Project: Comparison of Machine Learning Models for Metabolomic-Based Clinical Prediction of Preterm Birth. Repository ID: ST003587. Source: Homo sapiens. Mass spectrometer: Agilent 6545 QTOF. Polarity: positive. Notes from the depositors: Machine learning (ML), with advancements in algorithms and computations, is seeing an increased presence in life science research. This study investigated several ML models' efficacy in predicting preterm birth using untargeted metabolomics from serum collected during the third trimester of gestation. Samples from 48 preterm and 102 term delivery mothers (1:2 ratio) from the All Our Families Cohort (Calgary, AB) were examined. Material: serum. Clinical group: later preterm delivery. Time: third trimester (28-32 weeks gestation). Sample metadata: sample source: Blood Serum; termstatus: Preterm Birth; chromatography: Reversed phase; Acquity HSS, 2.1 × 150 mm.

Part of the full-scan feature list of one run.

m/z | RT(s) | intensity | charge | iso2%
391.187 | 677 | 1.2e3 | - | -
211.112 | 678 | 1.2e3 | 2 | -
753.438 | 678 | 1.0e3 | 1 | -
507.328 | 678 | 7.4e2 | - | -
439.188 | 679 | 2.0e3 | 1 | 42
385.168 | 679 | 1.0e3 | - | -
479.260 | 679 | 7.5e2 | - | -
595.344 | 679 | 6.6e2 | - | -
190.599 | 679 | 6.0e2 | - | -
509.308 | 679 | 3.4e3 | 1 | -
409.256 | 679 | 9.4e2 | - | -
463.302 | 679 | 5.8e2 | - | -
532.383 | 680 | 7.3e2 | - | -
331.222 | 680 | 6.0e2 | - | -
419.276 | 680 | 6.1e2 | - | -
552.883 | 681 | 1.3e3 | - | -
650.420 | 681 | 8.8e2 | - | -
467.308 | 682 | 1.4e3 | - | -
555.862 | 682 | 1.0e3 | 2 | -
553.384 | 682 | 7.2e2 | - | -
457.822 | 682 | 9.6e2 | 2 | -
460.300 | 683 | 1.7e3 | - | -
467.809 | 683 | 6.2e2 | - | -
555.360 | 683 | 1.8e3 | - | -
146.981 | 684 | 1.9e3 | - | -
647.942 | 684 | 6.6e2 | 2 | -
103.955 | 684 | 1.2e3 | - | -
460.802 | 684 | 7.9e2 | - | -
707.489 | 685 | 6.6e2 | 1 | -
144.982 | 685 | 3.6e3 | - | -
361.177 | 685 | 1.5e3 | - | -
649.448 | 686 | 6.6e2 | - | -
533.849 | 686 | 6.0e2 | - | -
313.213 | 686 | 1.8e3 | 1 | -
502.337 | 687 | 9.6e2 | - | -
474.305 | 687 | 1.2e3 | 1 | -
305.246 | 687 | 1.1e3 | - | -
350.305 | 687 | 1.0e3 | - | -
287.238 | 687 | 6.0e2 | - | -
718.473 | 688 | 2.0e3 | 1 | -
561.397 | 688 | 9.4e2 | - | -
745.409 | 688 | 8.4e2 | 1 | -
605.421 | 688 | 8.2e2 | - | -
99.969 | 688 | 5.8e2 | - | -
524.370 | 689 | 1.5e3 | - | -
546.352 | 689 | 6.2e2 | 1 | -
115.964 | 689 | 5.8e2 | - | -
321.239 | 689 | 2.6e3 | 1 | -
186.981 | 689 | 7.3e2 | - | -
435.270 | 690 | 1.0e3 | - | -
628.407 | 690 | 6.6e2 | - | -
124.964 | 690 | 6.1e2 | - | -
325.213 | 691 | 2.5e3 | 1 | -
767.454 | 691 | 5.8e2 | - | -
303.231 | 691 | 1.6e3 | - | -
517.370 | 691 | 9.9e2 | - | -
595.380 | 692 | 7.9e2 | - | -
625.929 | 692 | 6.1e2 | 2 | -
233.190 | 692 | 2.3e3 | 1 | -
473.344 | 692 | 9.6e2 | - | -
348.288 | 692 | 6.3e2 | - | -
369.427 | 693 | 1.3e3 | - | -
512.414 | 693 | 6.5e2 | - | -
429.318 | 693 | 8.3e2 | - | -
533.347 | 694 | 1.1e3 | - | -
530.869 | 694 | 9.2e2 | - | -
438.287 | 695 | 6.8e2 | - | -
350.304 | 695 | 6.0e2 | - | -
297.240 | 696 | 8.9e2 | - | -
603.916 | 697 | 6.3e2 | - | -
512.503 | 697 | 2.2e3 | 1 | -
508.856 | 698 | 8.3e2 | - | -
606.394 | 699 | 7.6e2 | - | -
315.229 | 699 | 6.0e2 | - | -
511.334 | 700 | 1.2e3 | 2 | -
584.381 | 702 | 7.4e2 | - | -
311.219 | 702 | 6.5e2 | - | -
493.276 | 704 | 1.1e3 | - | -
297.240 | 705 | 4.1e3 | 1 | -
341.265 | 706 | 9.8e2 | - | -
111.117 | 706 | 8.8e2 | - | -
581.903 | 706 | 6.9e2 | 2 | -
199.169 | 707 | 1.1e3 | - | -
489.321 | 707 | 8.9e2 | 2 | -
332.279 | 707 | 7.1e2 | - | -
486.843 | 707 | 6.3e2 | - | -
496.830 | 709 | 6.3e2 | - | -
493.851 | 709 | 6.5e2 | - | -
305.245 | 710 | 8.0e2 | - | -
496.329 | 710 | 1.1e3 | - | -
335.150 | 715 | 1.1e3 | - | -
329.244 | 715 | 7.0e2 | - | -
466.533 | 716 | 1.3e3 | 1 | -
562.367 | 716 | 7.7e2 | - | -
473.286 | 716 | 7.2e2 | - | -
105.953 | 718 | 6.5e2 | - | -
564.606 | 719 | 1.0e3 | 1 | -
355.281 | 719 | 1.0e3 | - | -
350.304 | 720 | 9.2e2 | - | -
540.534 | 721 | 2.8e3 | 1 | -
311.255 | 721 | 1.6e3 | 1 | -
619.437 | 721 | 7.1e2 | - | -
305.246 | 721 | 9.7e2 | - | -
327.229 | 722 | 2.6e3 | 1 | -
509.380 | 722 | 1.1e3 | - | -
751.458 | 722 | 1.1e3 | 1 | -
460.362 | 722 | 3.2e3 | 1 | -
432.331 | 722 | 1.5e3 | 1 | -
489.354 | 722 | 1.5e3 | 1 | -
90.976 | 722 | 1.1e3 | - | -
527.255 | 722 | 8.4e2 | - | -
531.363 | 722 | 6.8e2 | - | -
140.068 | 722 | 6.3e2 | - | -
487.338 | 722 | 6.0e2 | - | -
226.952 | 722 | 1.8e3 | - | -
415.305 | 722 | 8.8e2 | - | -
326.162 | 722 | 8.0e2 | - | -
463.338 | 722 | 6.3e2 | - | -
575.411 | 723 | 8.7e2 | 1 | -
533.380 | 723 | 8.4e2 | - | -
313.213 | 723 | 8.6e2 | - | -
537.339 | 724 | 1.3e3 | - | -
507.292 | 724 | 1.8e3 | 1 | -
485.112 | 724 | 1.8e3 | 1 | 25
795.484 | 724 | 9.8e2 | 1 | -
570.456 | 724 | 6.4e2 | - | -
531.383 | 725 | 1.0e3 | 1 | -
526.430 | 725 | 6.2e2 | - | -
530.367 | 726 | 7.3e2 | - | -
487.359 | 727 | 9.3e2 | - | -
443.333 | 728 | 1.1e3 | - | -
118.123 | 729 | 3.8e3 | - | -
124.087 | 729 | 1.0e3 | - | -
399.307 | 729 | 6.7e2 | - | -
146.981 | 730 | 2.4e3 | - | -
134.118 | 731 | 1.1e3 | - | -
329.246 | 732 | 1.5e3 | 1 | -
385.167 | 732 | 4.0e3 | 1 | 33
373.211 | 732 | 1.4e3 | 1 | -
100.112 | 732 | 1.0e3 | - | -
441.203 | 733 | 1.2e3 | - | -
333.276 | 733 | 1.1e3 | - | -
356.352 | 733 | 6.3e2 | - | -
336.250 | 734 | 9.6e2 | - | -
311.150 | 735 | 9.8e2 | - | -
352.177 | 735 | 2.0e3 | 1 | 34
103.955 | 735 | 1.5e3 | - | -
522.872 | 736 | 6.8e2 | - | -
525.349 | 737 | 9.7e2 | 2 | -
520.580 | 739 | 7.9e2 | - | -
123.092 | 739 | 1.7e3 | - | -
832.576 | 740 | 8.2e2 | 1 | -
809.500 | 740 | 3.0e3 | 1 | -
417.198 | 741 | 6.2e2 | - | -
349.210 | 741 | 1.2e3 | 1 | -
140.068 | 741 | 8.0e2 | - | -
508.580 | 741 | 7.7e2 | - | -
365.160 | 741 | 7.2e2 | - | -
305.247 | 742 | 2.1e3 | 1 | -
429.153 | 742 | 9.2e2 | - | -
381.203 | 744 | 1.2e3 | 1 | -
140.995 | 744 | 1.1e3 | - | -
145.955 | 745 | 1.2e3 | - | -
139.988 | 745 | 1.1e3 | - | -
100.956 | 745 | 1.1e3 | - | -
115.964 | 745 | 7.6e2 | - | -
126.967 | 746 | 7.5e2 | - | -
99.969 | 746 | 1.6e3 | - | -
114.956 | 746 | 8.3e2 | - | -
243.884 | 746 | 7.6e2 | - | -
98.962 | 746 | 3.2e3 | - | -
85.941 | 746 | 6.1e2 | - | -
143.959 | 747 | 3.4e3 | - | -
682.362 | 747 | 3.5e3 | 1 | -
659.286 | 748 | 2.8e3 | 1 | -
405.154 | 748 | 1.2e3 | - | -
451.302 | 748 | 7.7e2 | - | -
727.273 | 748 | 7.6e2 | 1 | -
463.339 | 749 | 2.0e3 | 1 | -
559.395 | 749 | 1.2e3 | 1 | -
513.353 | 749 | 9.5e2 | 1 | -
633.469 | 749 | 5.9e2 | - | -
226.951 | 749 | 1.4e3 | - | -
140.068 | 749 | 1.2e3 | - | -
557.378 | 749 | 1.1e3 | 1 | -
568.565 | 749 | 8.8e2 | 1 | -
485.321 | 749 | 8.5e2 | - | -
437.192 | 749 | 8.2e2 | - | -
303.153 | 749 | 7.6e2 | - | -
511.336 | 749 | 7.2e2 | - | -
266.172 | 749 | 6.5e2 | - | -
507.365 | 749 | 6.0e2 | - | -
535.396 | 749 | 2.6e3 | 1 | -
489.354 | 749 | 1.6e3 | 1 | -
561.411 | 749 | 1.1e3 | - | -
90.976 | 749 | 9.4e2 | - | -
274.273 | 749 | 8.8e2 | - | -
491.369 | 749 | 5.8e2 | - | -
509.380 | 750 | 2.4e3 | 1 | -
487.338 | 750 | 1.3e3 | 1 | -
531.363 | 750 | 1.0e3 | - | -
341.159 | 751 | 7.7e2 | - | -
635.484 | 751 | 6.4e2 | - | -
453.346 | 752 | 1.3e3 | 1 | -
381.203 | 752 | 8.7e2 | - | -
477.354 | 753 | 5.8e2 | - | -
548.611 | 755 | 7.0e2 | - | -
139.987 | 755 | 1.1e3 | - | -
140.995 | 755 | 1.1e3 | - | -
98.961 | 756 | 2.7e3 | - | -
143.959 | 756 | 2.6e3 | - | -
186.981 | 756 | 2.1e3 | - | -
100.956 | 756 | 1.0e3 | - | -
243.884 | 756 | 8.6e2 | - | -
145.955 | 756 | 1.3e3 | - | -
99.969 | 757 | 1.5e3 | - | -
350.212 | 758 | 1.3e3 | - | -
284.910 | 758 | 7.0e2 | - | -
536.611 | 760 | 7.8e2 | 1 | -
363.182 | 764 | 2.3e3 | 1 | 37
535.324 | 766 | 9.8e2 | - | -
558.399 | 766 | 8.1e2 | 1 | -
554.370 | 766 | 6.5e2 | - | -
491.370 | 773 | 3.0e3 | 1 | -
514.445 | 773 | 9.3e2 | 1 | -
469.388 | 773 | 1.4e3 | 1 | -
521.418 | 774 | 7.1e2 | - | -
431.383 | 776 | 9.3e2 | - | -
582.205 | 776 | 8.4e2 | 1 | -
584.486 | 776 | 8.1e2 | - | -
559.130 | 777 | 7.8e2 | 1 | -
408.307 | 777 | 3.0e3 | 1 | -
583.394 | 778 | 3.5e3 | 1 | -
513.352 | 778 | 1.8e3 | 1 | -
559.394 | 778 | 8.8e2 | - | -
605.375 | 778 | 8.1e2 | - | -
158.964 | 778 | 1.7e3 | - | -
537.412 | 778 | 1.2e3 | 1 | -
541.385 | 778 | 6.8e2 | - | -
607.391 | 778 | 2.9e3 | 1 | -
489.354 | 778 | 1.5e3 | 1 | -
493.325 | 778 | 9.2e2 | - | -
635.484 | 778 | 8.0e2 | 1 | -
266.173 | 778 | 7.6e2 | - | -
537.351 | 778 | 6.2e2 | - | -
226.951 | 779 | 3.2e3 | - | -
515.369 | 779 | 1.7e3 | 1 | -
90.976 | 779 | 1.5e3 | - | -
586.502 | 779 | 1.0e3 | - | -
140.068 | 779 | 8.8e2 | - | -
216.923 | 779 | 7.4e2 | - | -
437.192 | 779 | 6.8e2 | - | -
511.336 | 779 | 6.7e2 | - | -
250.178 | 779 | 6.6e2 | - | -
633.469 | 779 | 6.2e2 | - | -
613.442 | 779 | 6.2e2 | - | -
243.941 | 780 | 5.9e2 | - | -
395.219 | 780 | 3.3e3 | - | -
397.215 | 781 | 1.2e3 | - | -
396.222 | 782 | 6.2e2 | - | -
184.986 | 783 | 3.6e3 | - | -
143.959 | 784 | 1.7e3 | - | -
98.962 | 784 | 1.6e3 | - | -
139.987 | 784 | 6.8e2 | - | -
186.981 | 784 | 1.4e3 | - | -
514.445 | 785 | 7.9e2 | - | -
406.328 | 786 | 1.8e3 | - | -
381.212 | 786 | 8.0e2 | - | -
407.169 | 786 | 6.8e2 | - | -
513.352 | 786 | 1.5e3 | 1 | -
489.354 | 786 | 1.3e3 | 1 | -
90.976 | 786 | 7.7e2 | - | -
266.173 | 786 | 5.8e2 | - | -
140.068 | 787 | 7.8e2 | - | -
535.396 | 787 | 2.1e3 | 1 | -
617.473 | 787 | 1.4e3 | 1 | -
615.458 | 787 | 1.3e3 | 1 | -
557.378 | 787 | 6.8e2 | - | -
607.391 | 787 | 1.7e3 | 1 | -
463.375 | 787 | 1.1e3 | 1 | -
589.442 | 787 | 1.0e3 | - | -
586.503 | 788 | 1.1e3 | - | -
425.359 | 788 | 9.2e2 | - | -
558.472 | 788 | 7.3e2 | - | -
339.182 | 788 | 1.1e3 | - | -
380.208 | 789 | 4.4e3 | - | -
382.204 | 789 | 1.4e3 | 1 | -
460.269 | 793 | 6.6e2 | - | -
146.980 | 814 | 2.2e3 | - | -
286.906 | 828 | 5.9e2 | - | -
365.135 | 832 | 1.0e3 | - | -
243.884 | 838 | 1.9e3 | - | -
284.910 | 839 | 1.5e3 | - | -
522.596 | 839 | 1.2e3 | - | -
640.550 | 844 | 1.6e3 | 1 | -
426.249 | 844 | 8.1e2 | - | -
519.401 | 845 | 3.7e3 | 1 | -
542.477 | 845 | 1.6e3 | 1 | -
382.224 | 845 | 9.5e2 | - | -
639.455 | 845 | 9.3e2 | 1 | -
341.198 | 845 | 6.8e2 | - | -
144.982 | 857 | 4.2e3 | - | -
413.265 | 863 | 2.0e3 | - | -
436.341 | 864 | 7.1e2 | - | -
103.955 | 865 | 1.3e3 | - | -
393.296 | 868 | 1.3e3 | 1 | -
124.087 | 870 | 9.9e2 | - | -
584.261 | 873 | 1.2e3 | - | -
629.233 | 873 | 1.1e3 | 1 | -
284.115 | 873 | 8.8e2 | - | -
299.139 | 874 | 9.3e2 | - | -
619.490 | 881 | 3.9e3 | 1 | 7
338.341 | 881 | 1.4e3 | - | -
188.978 | 881 | 1.1e3 | - | -
113.947 | 881 | 8.1e2 | - | -
102.954 | 882 | 6.8e2 | - | -
116.972 | 882 | 6.3e2 | - | -
135.926 | 883 | 8.1e2 | - | -
75.945 | 883 | 6.5e2 | - | -
145.955 | 884 | 4.4e3 | - | -
141.983 | 884 | 1.5e3 | - | -
139.987 | 884 | 4.5e3 | - | -
85.941 | 884 | 2.4e3 | - | -
185.989 | 884 | 1.3e3 | - | -
160.949 | 884 | 1.1e3 | - | -
117.959 | 884 | 1.1e3 | - | -
125.972 | 884 | 6.8e2 | - | -
252.973 | 884 | 6.0e2 | - | -
203.971 | 885 | 1.6e3 | - | -
124.964 | 885 | 1.4e3 | - | -
174.956 | 885 | 9.7e2 | - | -
92.006 | 885 | 7.3e2 | - | -
284.910 | 885 | 4.5e3 | - | -
114.956 | 885 | 2.8e3 | - | -
115.964 | 885 | 2.7e3 | - | -
101.964 | 885 | 2.0e3 | - | -
140.995 | 885 | 4.6e3 | - | -
70.991 | 885 | 3.0e3 | - | -
245.880 | 885 | 2.0e3 | - | -
286.906 | 885 | 1.8e3 | - | -
91.008 | 886 | 1.3e3 | - | -
128.963 | 886 | 1.0e3 | - | -
92.503 | 886 | 9.6e2 | - | -
147.952 | 886 | 6.3e2 | - | -
201.976 | 886 | 4.6e3 | - | -
142.991 | 886 | 1.5e3 | - | -
84.946 | 886 | 1.4e3 | - | -
133.930 | 886 | 1.3e3 | - | -
116.952 | 886 | 1.1e3 | - | -
87.936 | 886 | 1.0e3 | - | -
78.999 | 886 | 7.8e2 | - | -
57.934 | 886 | 6.9e2 | - | -
138.980 | 886 | 6.6e2 | - | -
71.990 | 886 | 6.1e2 | - | -
176.953 | 886 | 5.8e2 | - | -
126.967 | 886 | 2.6e3 | - | -
111.020 | 886 | 9.1e2 | - | -
187.983 | 886 | 8.7e2 | - | -
285.911 | 887 | 7.5e2 | - | -
317.268 | 889 | 2.0e3 | - | -
263.237 | 889 | 6.0e2 | - | -
281.247 | 890 | 4.0e3 | 1 | -
299.258 | 890 | 1.1e3 | - | -
597.507 | 894 | 8.4e2 | 1 | -
614.534 | 894 | 1.6e3 | 1 | -
653.427 | 895 | 2.9e3 | 1 | 39
